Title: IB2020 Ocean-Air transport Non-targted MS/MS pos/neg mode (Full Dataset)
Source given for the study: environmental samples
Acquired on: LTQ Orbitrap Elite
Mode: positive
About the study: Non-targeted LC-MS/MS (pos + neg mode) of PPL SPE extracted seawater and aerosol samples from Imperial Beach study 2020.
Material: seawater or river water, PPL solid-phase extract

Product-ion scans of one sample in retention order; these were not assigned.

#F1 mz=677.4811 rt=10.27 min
[677.478,100]

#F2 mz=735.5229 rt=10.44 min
[735.520,100]

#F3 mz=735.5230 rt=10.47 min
[735.520,100]

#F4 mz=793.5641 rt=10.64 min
[793.561,100]  [793.686,3]  [793.744,3]

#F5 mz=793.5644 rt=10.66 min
[793.560,100]  [793.684,3]  [793.743,3]

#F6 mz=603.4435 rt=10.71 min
[603.442,100]

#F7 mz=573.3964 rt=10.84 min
[573.395,100]

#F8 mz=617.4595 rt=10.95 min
[617.457,100]

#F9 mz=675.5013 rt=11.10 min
[675.499,100]

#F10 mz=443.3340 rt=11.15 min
[117.054,1]  [443.332,100]

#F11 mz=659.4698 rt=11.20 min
[659.468,100]

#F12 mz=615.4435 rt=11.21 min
[615.441,100]  [615.566,3]

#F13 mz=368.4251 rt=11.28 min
[367.100,1]  [368.107,20]  [368.424,100]

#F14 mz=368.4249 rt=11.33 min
[324.325,1]  [368.424,100]

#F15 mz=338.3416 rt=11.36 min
[256.262,45]  [338.340,100]

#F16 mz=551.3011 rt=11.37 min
[522.276,1]  [523.306,3]  [524.308,1]  [551.299,100]

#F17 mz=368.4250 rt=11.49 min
[324.325,2]  [368.424,100]

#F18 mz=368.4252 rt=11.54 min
[324.325,1]  [368.423,100]

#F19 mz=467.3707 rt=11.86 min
[254.247,100]  [267.278,13]  [285.289,77]  [467.370,41]

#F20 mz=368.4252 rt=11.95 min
[285.297,1]  [368.424,100]

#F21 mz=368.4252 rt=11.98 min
[284.294,5]  [285.297,3]  [286.300,1]  [368.423,100]

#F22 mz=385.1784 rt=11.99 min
[384.136,3]  [384.270,4]  [384.323,1]  [384.365,1]  [385.143,8]  [385.178,100]  [385.292,34]

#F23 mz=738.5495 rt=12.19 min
[72.024,1]  [77.871,1]  [83.086,1]  [120.965,9]  [164.007,12]  [260.957,1]  [347.389,1]  [350.189,1]  [405.100,1]  [412.731,1]  [484.321,3]  [537.035,1]  [558.484,1]  [575.501,5]  [576.489,3]  [597.479,4]  [726.173,1]  [738.545,100]

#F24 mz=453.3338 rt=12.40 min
[187.036,100]  [205.046,4]  [385.176,17]  [453.327,11]

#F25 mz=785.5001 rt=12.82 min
[92.886,5]  [119.833,5]  [122.884,6]  [136.016,6]  [193.851,7]  [209.986,6]  [228.843,6]  [272.071,6]  [278.267,5]  [373.253,6]  [376.933,6]  [379.249,6]  [417.245,7]  [424.434,5]  [563.291,15]  [564.296,12]  [580.298,24]  [581.307,100]  [582.312,83]

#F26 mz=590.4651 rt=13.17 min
[271.794,1]  [281.295,3]  [309.324,3]  [310.309,1]  [348.250,7]  [349.253,15]  [350.256,12]  [363.269,1]  [407.025,1]  [578.832,1]  [590.464,100]

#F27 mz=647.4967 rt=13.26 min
[88.118,1]  [120.119,1]  [137.068,3]  [141.910,1]  [157.982,1]  [163.884,1]  [232.028,1]  [279.801,1]  [331.108,1]  [331.382,1]  [335.252,2]  [351.248,1]  [357.350,1]  [362.266,4]  [370.329,1]  [405.269,45]  [406.272,6]  [419.285,8]  [420.292,2]  [647.497,100]

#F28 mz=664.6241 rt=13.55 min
[115.086,2]  [283.262,1]  [309.277,90]  [310.281,37]  [311.293,100]  [312.296,42]  [664.617,3]

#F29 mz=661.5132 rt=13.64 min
[84.080,5]  [85.084,1]  [144.102,1]  [307.262,2]  [309.277,20]  [311.293,4]  [398.344,1]  [399.357,1]  [400.360,1]  [405.307,1]  [419.285,67]  [420.289,22]  [421.292,1]  [433.301,3]  [434.301,1]  [661.509,100]

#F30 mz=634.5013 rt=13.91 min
[194.230,1]  [281.248,1]  [283.260,1]  [310.759,1]  [348.250,1]  [362.265,3]  [374.265,1]  [378.258,1]  [392.275,33]  [393.280,4]  [514.750,1]  [574.514,1]  [616.483,2]  [634.500,100]

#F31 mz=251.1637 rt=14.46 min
[89.059,29]  [95.085,7]  [109.101,7]  [117.054,6]  [121.100,6]  [133.085,11]  [145.101,8]  [149.095,9]  [163.111,8]  [173.095,6]  [173.132,8]  [177.090,12]  [177.126,14]  [177.163,8]  [191.070,10]  [191.105,19]  [191.141,15]  [195.101,16]  [201.127,7]  [205.122,10]  [205.158,10]  [219.100,9]  [219.136,21]  [223.132,8]  [233.115,14]  [233.152,23]  [233.189,6]  [251.161,100]

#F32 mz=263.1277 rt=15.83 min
[121.101,20]  [133.101,23]  [147.116,18]  [161.095,18]  [175.075,17]  [175.111,22]  [179.034,23]  [189.090,42]  [189.126,26]  [189.163,31]  [199.111,19]  [203.068,30]  [203.106,100]  [203.142,43]  [203.179,18]  [217.085,20]  [217.121,79]  [217.158,20]  [221.116,15]  [231.100,25]  [231.137,28]  [231.173,17]  [235.111,16]  [235.132,20]  [245.079,20]  [245.115,82]  [245.151,56]  [245.225,20]
